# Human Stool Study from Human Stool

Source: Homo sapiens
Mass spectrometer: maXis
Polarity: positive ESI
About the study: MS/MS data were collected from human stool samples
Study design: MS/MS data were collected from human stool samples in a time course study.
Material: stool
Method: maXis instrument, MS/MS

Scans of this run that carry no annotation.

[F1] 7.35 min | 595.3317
102.0655 <2>, 124.0738 <4>, 126.0852 <2>, 133.0811 <3>, 136.1087 <1>, 138.0870 <1>, 166.0815 <3>, 177.1059 <4>, 180.0964 <100>, 181.0996 <14>, 182.1035 <2>, 301.1430 <3>, 301.1819 <1>, 302.1530 <1>, 303.1605 <28>, 304.1635 <7>, 305.1736 <3>, 306.1749 <2>, 343.1550 <4>, 344.1636 <3>, 345.1726 <8>, 346.1702 <2>, 426.2618 <1>, 468.2360 <2>, 470.2500 <12>, 470.3182 <1>, 471.2549 <5>, 595.3300 <4>

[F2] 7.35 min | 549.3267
102.0677 <5>, 124.0728 <5>, 132.0762 <4>, 133.0835 <8>, 134.0914 <19>, 139.0391 <3>, 150.0920 <3>, 155.0938 <5>, 166.0808 <4>, 168.0956 <3>, 177.1041 <5>, 180.0963 <100>, 181.1005 <9>, 221.1409 <4>, 239.1442 <3>, 245.1589 <4>, 255.1396 <4>, 257.1570 <41>, 258.1614 <14>, 299.1692 <5>, 300.1718 <8>, 301.1777 <6>, 422.2325 <5>, 425.2554 <4>, 426.2598 <4>, 510.0824 <6>, 516.7582 <3>, 547.3417 <6>

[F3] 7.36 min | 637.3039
102.0644 <15>, 111.0722 <7>, 115.0721 <8>, 129.0885 <7>, 133.0833 <18>, 134.0876 <7>, 146.0881 <5>, 148.0678 <6>, 155.0914 <6>, 166.0856 <6>, 168.0946 <5>, 177.1070 <12>, 180.0961 <36>, 181.1000 <11>, 199.1120 <7>, 202.0758 <6>, 204.0652 <6>, 268.1032 <6>, 271.1356 <6>, 315.1598 <11>, 316.1605 <8>, 342.1803 <7>, 345.1348 <100>, 346.1395 <18>, 347.1405 <6>, 355.2590 <6>, 465.1920 <6>, 481.2430 <8>

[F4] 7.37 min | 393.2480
135.1107 <12>, 147.1102 <12>, 149.0681 <11>, 149.0910 <14>, 156.0661 <10>, 159.1124 <17>, 161.1292 <14>, 162.1117 <11>, 162.1294 <12>, 173.1258 <16>, 185.1226 <17>, 189.1231 <11>, 204.0984 <10>, 209.0896 <11>, 213.1523 <16>, 215.1683 <28>, 259.1719 <12>, 274.1070 <10>, 281.1814 <11>, 284.1003 <13>, 317.3034 <9>, 327.2567 <12>, 328.2617 <10>, 333.2285 <18>, 355.2476 <16>, 356.2658 <19>, 391.2353 <16>, 393.2480 <100>

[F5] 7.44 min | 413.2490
107.0813 <9>, 109.0954 <9>, 117.0620 <7>, 119.0815 <8>, 121.0974 <9>, 123.1120 <8>, 125.0921 <8>, 133.0617 <8>, 143.0781 <9>, 145.0914 <19>, 149.1217 <9>, 157.0966 <7>, 159.1080 <11>, 161.0877 <7>, 173.1236 <10>, 175.1355 <7>, 177.1269 <8>, 201.1495 <7>, 204.1326 <6>, 206.1140 <8>, 227.1373 <8>, 253.1818 <10>, 261.1686 <8>, 271.1929 <10>, 272.2144 <7>, 315.2171 <7>, 411.2214 <7>, 413.2498 <100>

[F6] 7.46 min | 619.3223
124.0752 <1>, 133.0813 <1>, 144.0717 <1>, 146.0515 <1>, 146.0882 <2>, 148.0675 <13>, 149.0695 <2>, 177.1055 <1>, 180.0936 <7>, 181.0982 <1>, 202.0754 <68>, 203.0788 <8>, 283.1676 <3>, 313.1389 <11>, 314.1401 <3>, 315.1549 <100>, 316.1579 <20>, 317.1598 <3>, 325.1382 <5>, 326.1430 <1>, 327.1542 <30>, 328.1563 <6>, 329.0795 <1>, 349.1292 <1>, 367.1398 <2>, 617.3086 <3>, 619.3211 <22>

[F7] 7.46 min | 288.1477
64.0855 <2>, 75.9657 <1>, 116.8849 <1>, 117.0623 <2>, 119.0806 <2>, 120.0857 <2>, 124.1047 <2>, 135.0382 <100>, 135.1098 <2>, 136.0434 <17>, 136.1006 <2>, 137.0400 <2>, 138.0860 <32>, 139.0892 <2>, 140.0994 <2>, 142.0667 <1>, 145.0950 <1>, 149.0750 <1>, 152.1001 <5>, 153.1088 <3>, 154.1126 <2>, 161.0521 <4>, 173.0494 <3>, 175.0698 <1>, 201.0465 <2>, 253.1908 <1>, 264.8311 <2>, 288.1477 <26>

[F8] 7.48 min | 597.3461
120.0766 <1>, 126.0869 <5>, 138.0860 <2>, 180.0977 <100>, 181.0986 <29>, 182.1004 <2>, 303.1581 <4>, 305.1752 <18>, 306.1773 <3>

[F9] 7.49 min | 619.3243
148.0671 <15>, 180.0948 <10>, 181.0971 <2>, 202.0754 <59>, 203.0792 <7>, 283.1688 <2>, 313.1413 <3>, 314.1446 <1>, 315.1558 <100>, 316.1587 <20>, 317.1592 <2>, 325.1395 <1>, 327.1558 <26>, 328.1583 <6>, 331.1191 <1>, 349.1274 <1>, 367.1404 <1>, 456.1962 <1>, 510.2080 <1>, 617.3033 <2>, 619.3228 <16>

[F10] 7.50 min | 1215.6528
148.0665 <1>, 155.0644 <4>, 202.0747 <8>, 203.0802 <1>, 313.1382 <2>, 315.1555 <46>, 316.1588 <7>, 317.1575 <1>, 325.1373 <1>, 327.1559 <21>, 328.1566 <4>, 617.3054 <8>, 618.3113 <3>, 619.3231 <100>, 620.3256 <37>, 621.3288 <8>, 622.3350 <1>, 637.3178 <2>

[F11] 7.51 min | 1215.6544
99.0398 <1>, 141.0476 <1>, 148.0669 <1>, 155.0655 <9>, 173.0737 <2>, 180.0954 <3>, 199.0864 <1>, 202.0749 <11>, 205.0999 <2>, 213.1038 <1>, 249.1227 <1>, 313.1389 <3>, 315.1555 <51>, 316.1585 <7>, 317.1595 <2>, 325.1406 <2>, 327.1562 <24>, 328.1588 <6>, 617.3083 <10>, 618.3115 <4>, 619.3239 <100>, 620.3262 <42>, 620.4544 <1>, 621.3256 <11>, 622.3297 <3>, 635.2873 <1>, 637.3091 <3>, 638.3257 <2>

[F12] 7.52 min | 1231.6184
111.0442 <5>, 155.0653 <39>, 173.0732 <9>, 180.0947 <12>, 199.0913 <8>, 213.1012 <7>, 214.1085 <5>, 249.1291 <6>, 313.1049 <5>, 331.1193 <9>, 341.1255 <5>, 345.1367 <6>, 349.1328 <20>, 367.1442 <14>, 456.1950 <21>, 457.2022 <8>, 466.2213 <6>, 510.2076 <62>, 511.2101 <21>, 512.2030 <5>, 591.2927 <5>, 619.3131 <6>, 633.2673 <11>, 635.2879 <100>, 636.2944 <40>, 637.2967 <12>, 1229.5900 <9>, 1231.6200 <58>

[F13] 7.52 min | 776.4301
120.0768 <1>, 126.0855 <2>, 155.0664 <1>, 173.0718 <1>, 180.0947 <100>, 181.0984 <10>, 182.1002 <2>, 219.1380 <1>, 291.1074 <1>, 293.1690 <1>, 303.1560 <7>, 304.1603 <2>, 305.1747 <11>, 306.1750 <4>, 359.1838 <21>, 360.1844 <4>, 387.1678 <1>, 389.2159 <2>, 413.2493 <2>, 414.2540 <2>, 465.2141 <1>, 484.2628 <71>, 484.3315 <2>, 484.8556 <1>, 485.2667 <26>, 486.2678 <5>, 487.2731 <1>, 776.4362 <1>

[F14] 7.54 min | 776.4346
120.0775 <2>, 126.0888 <3>, 133.0826 <4>, 136.0674 <2>, 138.0897 <2>, 144.0744 <2>, 155.0660 <3>, 180.0957 <100>, 181.0991 <11>, 182.1016 <2>, 276.0941 <3>, 303.1585 <8>, 304.1616 <2>, 305.1751 <11>, 306.1774 <4>, 355.2482 <3>, 359.1321 <2>, 359.1839 <28>, 360.1872 <5>, 367.1453 <2>, 373.2588 <2>, 387.1683 <2>, 387.2284 <2>, 389.2506 <2>, 391.2659 <2>, 484.2655 <79>, 485.2687 <29>, 486.2721 <5>

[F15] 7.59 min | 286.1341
112.0723 <2>, 115.0503 <26>, 116.0535 <3>, 117.0665 <1>, 131.0437 <3>, 134.0919 <1>, 135.0393 <30>, 136.0423 <4>, 143.0440 <26>, 144.0478 <2>, 151.0937 <5>, 159.0374 <7>, 161.0548 <2>, 171.0378 <24>, 172.0411 <3>, 173.0534 <9>, 201.0475 <100>, 202.0507 <15>, 203.0537 <2>, 286.1339 <12>

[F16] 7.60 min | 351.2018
143.0833 <13>, 157.0946 <21>, 157.1201 <14>, 161.1273 <21>, 167.1015 <17>, 171.1053 <20>, 179.1362 <67>, 180.1477 <13>, 187.1445 <17>, 197.0487 <15>, 201.0420 <15>, 209.0885 <17>, 214.0323 <16>, 219.1132 <16>, 228.1671 <13>, 229.0982 <13>, 241.0413 <13>, 241.1818 <21>, 244.1186 <13>, 257.8757 <13>, 271.1027 <14>, 298.1335 <13>, 308.1139 <100>, 309.1233 <23>, 310.1128 <14>, 327.1206 <15>, 349.2063 <14>, 351.2016 <54>

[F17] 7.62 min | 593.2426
126.0858 <2>, 166.0797 <1>, 180.0953 <47>, 181.0995 <2>, 301.1367 <1>, 303.1600 <5>, 305.1746 <2>, 308.1153 <100>, 309.1177 <19>, 310.1245 <4>, 311.1260 <1>, 326.1243 <12>, 327.1268 <3>, 345.1679 <3>, 457.1799 <1>, 470.2446 <3>

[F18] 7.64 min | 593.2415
126.0864 <1>, 180.0948 <42>, 286.1421 <1>, 303.1587 <5>, 305.1747 <2>, 305.2776 <1>, 308.1143 <100>, 309.1175 <22>, 310.1226 <3>, 326.1242 <12>, 327.1271 <2>, 345.1677 <3>, 470.2462 <4>, 471.2503 <2>

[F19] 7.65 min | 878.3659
308.1150 <100>, 309.1176 <18>, 310.1210 <2>, 326.1251 <11>, 327.1270 <2>, 593.2394 <2>

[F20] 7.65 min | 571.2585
135.0391 <4>, 171.0371 <1>, 201.0473 <31>, 202.0499 <4>, 286.1340 <100>, 287.1363 <19>, 288.1384 <2>

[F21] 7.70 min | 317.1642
97.0603 <8>, 105.0670 <10>, 119.0465 <9>, 119.0830 <12>, 131.0848 <10>, 133.0595 <50>, 134.0666 <23>, 135.0779 <14>, 144.0878 <9>, 149.0931 <8>, 151.0714 <10>, 152.0717 <7>, 159.1102 <7>, 160.0766 <8>, 161.0539 <23>, 162.0611 <25>, 163.0728 <11>, 173.0534 <8>, 175.1035 <12>, 179.0637 <100>, 180.0686 <15>, 180.0925 <9>, 219.0934 <14>, 256.0649 <12>, 272.1671 <9>, 299.1595 <8>, 315.0746 <19>, 317.1635 <29>

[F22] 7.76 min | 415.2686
91.0505 <14>, 107.0832 <25>, 109.0978 <23>, 119.0808 <19>, 121.0973 <28>, 133.0985 <19>, 135.1110 <25>, 145.0963 <17>, 147.1121 <35>, 149.1263 <22>, 159.1112 <14>, 161.1268 <24>, 173.1257 <21>, 175.1430 <30>, 187.1443 <21>, 195.1304 <12>, 201.1575 <17>, 215.1750 <27>, 221.1410 <22>, 229.1877 <14>, 243.2008 <14>, 247.1605 <13>, 261.1797 <17>, 339.2574 <18>, 357.2664 <100>, 358.2745 <44>, 413.2553 <21>, 415.2691 <47>

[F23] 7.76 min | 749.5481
135.1109 <5>, 161.1265 <6>, 164.0638 <5>, 166.0804 <6>, 180.0950 <27>, 181.1175 <6>, 195.1313 <5>, 196.1377 <5>, 201.1619 <5>, 209.1494 <6>, 215.1705 <4>, 243.2008 <5>, 261.1714 <4>, 286.1399 <5>, 287.1390 <4>, 305.1707 <4>, 331.1510 <4>, 339.2529 <8>, 357.1584 <8>, 357.2656 <100>, 358.2701 <32>, 359.2048 <9>, 361.2224 <8>, 373.2566 <7>, 375.2755 <5>, 419.2160 <5>, 456.2394 <8>, 457.2425 <4>

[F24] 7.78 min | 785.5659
121.0964 <2>, 135.1123 <4>, 147.1113 <2>, 149.1280 <1>, 161.1268 <3>, 175.1408 <3>, 195.1313 <2>, 207.1306 <1>, 209.1464 <2>, 215.1728 <2>, 221.1449 <3>, 235.1614 <2>, 243.2025 <2>, 247.1611 <3>, 261.1761 <3>, 275.1902 <2>, 321.2478 <3>, 322.2498 <1>, 339.2571 <15>, 340.2603 <5>, 355.2513 <4>, 357.2683 <100>, 358.2709 <27>, 359.2740 <4>, 373.2609 <3>, 375.2780 <9>, 376.2805 <3>, 391.2737 <1>

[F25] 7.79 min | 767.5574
135.1134 <4>, 147.1118 <7>, 149.1275 <3>, 163.1455 <2>, 175.1415 <2>, 180.0956 <4>, 181.1163 <2>, 195.1330 <2>, 215.1717 <3>, 217.1869 <3>, 221.1428 <2>, 233.1413 <3>, 243.2017 <4>, 247.1626 <5>, 275.1884 <3>, 321.2481 <4>, 322.2518 <2>, 337.2468 <4>, 339.2572 <14>, 340.2630 <4>, 355.2529 <6>, 357.2682 <100>, 358.2717 <24>, 359.2744 <6>, 373.2623 <5>, 375.2019 <3>, 375.2771 <7>, 765.4202 <2>

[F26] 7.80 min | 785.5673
121.0981 <2>, 135.1124 <4>, 147.1119 <3>, 149.1269 <3>, 161.1264 <4>, 175.1428 <2>, 195.1305 <2>, 207.1308 <2>, 209.1465 <2>, 215.1722 <3>, 221.1460 <3>, 223.1605 <2>, 235.1615 <2>, 243.2020 <2>, 247.1608 <3>, 249.1778 <2>, 261.1759 <3>, 275.1901 <2>, 321.2482 <3>, 339.2575 <19>, 340.2608 <5>, 355.2511 <2>, 357.2676 <100>, 358.2708 <22>, 359.2744 <6>, 373.2627 <3>, 375.2777 <8>, 376.2821 <4>

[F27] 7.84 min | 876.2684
123.0796 <24>, 155.0687 <50>, 177.1055 <24>, 180.0941 <56>, 258.0877 <36>, 276.0956 <57>, 289.1450 <30>, 293.1802 <32>, 309.2464 <67>, 337.2372 <50>, 355.2496 <71>, 356.2564 <45>, 373.2593 <92>, 374.2614 <29>, 379.2052 <28>, 391.2702 <92>, 413.2518 <30>, 467.2894 <25>, 478.1887 <24>, 483.1868 <28>, 484.2228 <26>, 485.2549 <30>, 486.2673 <36>, 487.2794 <100>, 488.2569 <38>, 488.3000 <59>, 489.2742 <73>, 648.1771 <28>

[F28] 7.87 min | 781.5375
145.0964 <3>, 149.1274 <2>, 201.1566 <1>, 215.1723 <3>, 245.1459 <3>, 247.1610 <1>, 255.1664 <1>, 259.1600 <1>, 309.2487 <52>, 310.2511 <11>, 311.2543 <1>, 319.2313 <3>, 327.2571 <3>, 337.2426 <18>, 338.2457 <5>, 355.2530 <77>, 356.2558 <20>, 357.2598 <3>, 373.2632 <100>, 374.2657 <23>, 375.2689 <3>, 391.2726 <41>, 392.2757 <10>, 393.2745 <1>

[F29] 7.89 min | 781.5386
145.0968 <5>, 147.1108 <1>, 149.1273 <3>, 199.1421 <2>, 201.1563 <2>, 215.1720 <4>, 229.1509 <2>, 245.1458 <4>, 247.1610 <2>, 259.1599 <3>, 309.2481 <60>, 310.2514 <16>, 311.2554 <2>, 319.2307 <4>, 320.2352 <1>, 327.2567 <5>, 337.2417 <20>, 338.2461 <5>, 355.2523 <84>, 356.2554 <23>, 357.2607 <3>, 373.2626 <100>, 374.2653 <26>, 375.2687 <3>, 391.2725 <39>, 392.2751 <12>, 393.2457 <2>, 393.2740 <2>

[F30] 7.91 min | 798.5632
126.0526 <3>, 180.0957 <3>, 215.1688 <3>, 259.1557 <4>, 309.2479 <16>, 310.2517 <12>, 327.2600 <3>, 337.2407 <4>, 355.2526 <38>, 356.2548 <16>, 373.2632 <81>, 374.2664 <20>, 388.1891 <3>, 391.2737 <100>, 392.2755 <25>, 393.2769 <4>, 407.2295 <6>, 407.3004 <3>, 408.2996 <4>, 409.1599 <9>, 409.2408 <5>, 409.2858 <3>, 409.3034 <3>, 410.1710 <3>, 410.2437 <3>, 413.2539 <39>, 414.2512 <4>, 605.3790 <3>

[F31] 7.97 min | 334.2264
107.0822 <10>, 109.1020 <4>, 119.0805 <5>, 123.0397 <39>, 142.0325 <5>, 144.0805 <6>, 149.0518 <8>, 150.0913 <4>, 156.1391 <5>, 161.0856 <5>, 162.0836 <5>, 164.0075 <5>, 175.1098 <6>, 183.1246 <5>, 187.1381 <8>, 190.1987 <4>, 203.0900 <5>, 221.0958 <8>, 224.1982 <5>, 239.0497 <4>, 241.0762 <4>, 241.1564 <6>, 261.1364 <6>, 262.0720 <6>, 284.1151 <5>, 299.7981 <4>, 314.1595 <5>, 334.2263 <100>

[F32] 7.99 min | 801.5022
371.2459 <1>, 411.2388 <100>, 412.2413 <32>, 413.2531 <32>, 414.2558 <8>, 415.2579 <1>, 429.2453 <2>, 431.2586 <1>

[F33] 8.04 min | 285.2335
91.0518 <7>, 93.0676 <6>, 95.0825 <18>, 96.0868 <3>, 105.0670 <11>, 107.0824 <13>, 109.0976 <15>, 112.0716 <4>, 115.0507 <25>, 116.0538 <4>, 119.0854 <3>, 121.0965 <12>, 123.1134 <4>, 133.0962 <5>, 135.0397 <35>, 135.1116 <11>, 136.0431 <6>, 143.0449 <24>, 147.1118 <4>, 149.1280 <7>, 151.0948 <4>, 159.0379 <7>, 161.1257 <3>, 171.0387 <26>, 172.0417 <4>, 173.0550 <12>, 201.0479 <100>, 202.0512 <16>

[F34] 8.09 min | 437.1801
107.0800 <15>, 117.0714 <11>, 119.0819 <10>, 125.0557 <10>, 126.0882 <10>, 127.0730 <9>, 133.0998 <11>, 135.1088 <10>, 145.0947 <12>, 148.1117 <12>, 149.0908 <27>, 149.1277 <22>, 161.1255 <10>, 172.1056 <10>, 179.0134 <12>, 188.1426 <10>, 191.0930 <10>, 201.0492 <11>, 201.1571 <13>, 203.1449 <13>, 207.0853 <18>, 215.1734 <11>, 241.1856 <12>, 287.2156 <10>, 303.1084 <17>, 377.2506 <11>, 381.3003 <9>, 437.1782 <100>

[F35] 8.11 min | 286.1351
95.0839 <2>, 103.0514 <1>, 105.0671 <1>, 112.0726 <3>, 115.0506 <22>, 116.0534 <2>, 117.0652 <2>, 131.0430 <1>, 134.0894 <1>, 135.0399 <31>, 136.0428 <6>, 143.0449 <30>, 144.0485 <3>, 145.0605 <2>, 150.0858 <2>, 151.0931 <5>, 152.0958 <1>, 159.0390 <7>, 171.0390 <25>, 172.0404 <4>, 173.0539 <12>, 174.0565 <2>, 185.0863 <2>, 201.0482 <100>, 202.0509 <16>, 203.0546 <1>, 258.1404 <1>, 286.1341 <12>

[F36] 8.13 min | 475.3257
64.0336 <5>, 107.0833 <5>, 111.1123 <6>, 121.0975 <7>, 131.0840 <8>, 133.0979 <4>, 137.0904 <11>, 139.0439 <9>, 145.0968 <7>, 149.0895 <21>, 155.0785 <5>, 159.1109 <10>, 161.0956 <6>, 165.0854 <100>, 166.0883 <16>, 175.0985 <5>, 180.1001 <6>, 189.1192 <9>, 191.1009 <5>, 205.1238 <6>, 213.1557 <5>, 219.0522 <5>, 227.1313 <6>, 247.1442 <5>, 251.1714 <6>, 341.0982 <7>, 473.2819 <8>, 473.3321 <6>

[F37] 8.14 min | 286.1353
103.0512 <2>, 107.0821 <1>, 112.0722 <3>, 115.0511 <33>, 116.0542 <4>, 117.0666 <2>, 127.0494 <1>, 131.0451 <1>, 135.0401 <36>, 136.0421 <2>, 143.0448 <29>, 144.0478 <3>, 145.0596 <2>, 150.0872 <1>, 151.0941 <5>, 159.0381 <7>, 160.0433 <2>, 161.0531 <1>, 171.0386 <27>, 172.0419 <5>, 173.0545 <10>, 174.0577 <2>, 185.0905 <2>, 201.0481 <100>, 202.0502 <18>, 203.0551 <2>, 215.1017 <1>, 286.1349 <12>

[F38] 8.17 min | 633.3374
102.0641 <23>, 130.0829 <15>, 131.0791 <19>, 131.1029 <12>, 133.0962 <14>, 139.0714 <14>, 143.0812 <12>, 144.0988 <24>, 168.0954 <14>, 180.0963 <13>, 184.0558 <12>, 253.0015 <11>, 274.1001 <13>, 275.1167 <13>, 299.0907 <12>, 316.1545 <15>, 336.2076 <15>, 347.2435 <12>, 349.1809 <14>, 349.2624 <28>, 351.2498 <21>, 359.1994 <14>, 403.2618 <14>, 411.2463 <20>, 455.2218 <12>, 478.2329 <14>, 631.4164 <12>, 633.3356 <100>

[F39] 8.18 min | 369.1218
105.0637 <6>, 117.0296 <12>, 133.0963 <7>, 136.0444 <9>, 137.0548 <16>, 145.0226 <75>, 145.1013 <6>, 146.0265 <10>, 161.0522 <35>, 175.0662 <8>, 175.1426 <8>, 177.0484 <100>, 178.0515 <21>, 183.0815 <8>, 199.1407 <8>, 221.0514 <8>, 225.0878 <15>, 246.0986 <6>, 247.1292 <7>, 253.0788 <27>, 254.0842 <7>, 254.1334 <8>, 268.2539 <15>, 268.2954 <10>, 269.2526 <9>, 285.1009 <21>, 300.1216 <7>, 335.2194 <6>

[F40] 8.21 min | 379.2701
95.0811 <14>, 109.0993 <18>, 119.0861 <16>, 123.0442 <12>, 132.0883 <10>, 133.0932 <11>, 143.0787 <11>, 149.1286 <12>, 150.0475 <11>, 150.1303 <10>, 155.0644 <38>, 157.0979 <25>, 157.8676 <13>, 159.1165 <10>, 161.0934 <18>, 173.0736 <11>, 185.1211 <11>, 193.0935 <12>, 194.8458 <10>, 212.1239 <11>, 225.1188 <11>, 231.1502 <12>, 231.2502 <10>, 241.0916 <12>, 251.1696 <17>, 263.1178 <11>, 361.2783 <15>, 379.2678 <100>

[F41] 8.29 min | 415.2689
119.0834 <54>, 121.0975 <25>, 123.1109 <20>, 133.0964 <31>, 135.0748 <26>, 135.1135 <22>, 137.0564 <22>, 138.0550 <20>, 145.0951 <27>, 147.1098 <30>, 149.0924 <21>, 149.1274 <27>, 159.1107 <22>, 161.1289 <47>, 177.0829 <22>, 179.1367 <23>, 187.1422 <19>, 191.1008 <20>, 209.1412 <19>, 211.1415 <24>, 213.1508 <24>, 217.1919 <21>, 235.1664 <19>, 255.2016 <26>, 273.2133 <37>, 357.2665 <29>, 413.2532 <100>, 415.2645 <47>

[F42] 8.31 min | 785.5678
120.0763 <7>, 126.0844 <7>, 133.0862 <8>, 136.0689 <7>, 137.0758 <7>, 147.1134 <8>, 155.0655 <11>, 161.1255 <11>, 180.0916 <9>, 215.1700 <21>, 293.1768 <8>, 309.2480 <34>, 310.2477 <9>, 337.2424 <15>, 339.2562 <7>, 355.2536 <49>, 356.2536 <21>, 357.2674 <100>, 357.3174 <8>, 358.2714 <20>, 359.2750 <8>, 373.2613 <54>, 374.2703 <13>, 391.2700 <34>, 413.2560 <13>, 473.1702 <8>, 622.3978 <9>, 747.4843 <8>

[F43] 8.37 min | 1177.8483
195.1317 <1>, 215.1723 <1>, 243.2033 <1>, 339.2588 <8>, 340.2623 <2>, 357.2713 <100>, 357.8883 <1>, 358.2729 <32>, 359.2748 <4>, 375.2792 <23>, 376.2824 <6>, 393.2888 <3>, 767.5596 <3>, 768.5642 <2>, 785.5712 <18>, 786.5750 <7>, 787.5776 <2>

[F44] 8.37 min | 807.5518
357.2674 <7>, 358.2718 <2>, 413.2544 <13>, 414.2578 <4>, 415.2709 <100>, 416.2739 <26>, 417.2759 <4>, 433.2802 <11>, 434.2847 <3>, 609.4070 <1>

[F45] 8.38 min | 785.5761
135.1128 <3>, 149.1280 <2>, 161.1278 <3>, 163.1429 <2>, 175.1431 <3>, 181.1170 <3>, 189.1580 <3>, 195.1321 <6>, 201.1578 <2>, 203.1731 <2>, 207.1315 <2>, 215.1736 <6>, 221.1473 <4>, 229.1885 <4>, 243.2038 <5>, 247.1617 <4>, 261.1778 <2>, 275.1931 <3>, 321.2487 <5>, 339.2594 <16>, 340.2617 <4>, 357.2732 <100>, 357.8892 <3>, 358.2734 <65>, 359.2758 <6>, 373.2624 <3>, 375.2792 <7>, 376.2823 <2>

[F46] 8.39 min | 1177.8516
189.1576 <1>, 195.1317 <2>, 215.1732 <2>, 229.1881 <1>, 243.2042 <2>, 321.2485 <2>, 339.2593 <11>, 340.2622 <3>, 357.2728 <100>, 357.8896 <2>, 358.2737 <60>, 359.2762 <6>, 375.2802 <36>, 376.2825 <9>, 377.2849 <1>, 393.2893 <4>, 767.5616 <4>, 768.5659 <3>, 785.5739 <24>, 786.5760 <11>, 787.5788 <2>

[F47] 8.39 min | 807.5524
357.2682 <7>, 358.2725 <2>, 413.2552 <11>, 414.2573 <3>, 415.2715 <100>, 416.2741 <26>, 417.2768 <4>, 433.2813 <13>, 434.2849 <4>, 608.4049 <1>, 608.9037 <1>

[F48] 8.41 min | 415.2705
107.0830 <6>, 109.0968 <8>, 119.0819 <33>, 121.0970 <5>, 133.0978 <9>, 135.1125 <10>, 145.0974 <6>, 147.1134 <10>, 149.1247 <7>, 151.1072 <4>, 159.1112 <4>, 161.1276 <37>, 163.1459 <6>, 173.1279 <5>, 175.1419 <8>, 189.1568 <7>, 195.1308 <5>, 215.1736 <11>, 216.1812 <6>, 249.1757 <5>, 255.2035 <14>, 261.1804 <5>, 273.2142 <30>, 355.2463 <5>, 357.2695 <30>, 358.2755 <10>, 413.2526 <21>, 415.2712 <100>

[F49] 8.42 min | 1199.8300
155.0655 <3>, 173.0745 <1>, 357.2668 <2>, 413.2552 <14>, 414.2563 <5>, 415.2698 <100>, 416.2730 <27>, 417.2754 <5>, 433.2809 <13>, 434.2842 <3>, 805.5441 <1>, 807.5494 <13>, 808.5540 <6>, 809.5545 <1>

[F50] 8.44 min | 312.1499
103.0515 <9>, 112.0724 <5>, 115.0513 <5>, 129.0684 <2>, 131.0451 <20>, 135.0365 <3>, 138.0872 <6>, 141.0656 <82>, 141.1235 <3>, 142.0685 <12>, 145.0942 <2>, 151.0971 <2>, 157.0587 <3>, 159.0411 <6>, 161.0548 <9>, 164.1008 <4>, 169.0600 <100>, 170.0637 <15>, 181.0563 <2>, 185.0547 <2>, 187.0710 <2>, 197.0528 <29>, 198.0545 <3>, 199.0691 <24>, 200.0724 <3>, 227.0633 <55>, 228.0672 <9>, 295.2187 <2>

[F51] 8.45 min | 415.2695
105.0688 <5>, 107.0842 <9>, 119.0817 <32>, 120.0867 <5>, 121.0960 <7>, 133.0970 <5>, 135.0782 <5>, 145.0951 <6>, 147.1111 <7>, 157.0983 <7>, 159.1121 <7>, 161.1263 <13>, 163.1434 <6>, 173.1278 <6>, 181.1161 <5>, 189.1547 <5>, 211.1395 <5>, 215.1723 <11>, 255.2040 <9>, 273.2104 <8>, 337.2447 <6>, 338.2485 <9>, 355.2524 <10>, 356.2519 <5>, 357.2660 <12>, 358.2748 <8>, 413.2537 <100>, 415.2695 <39>
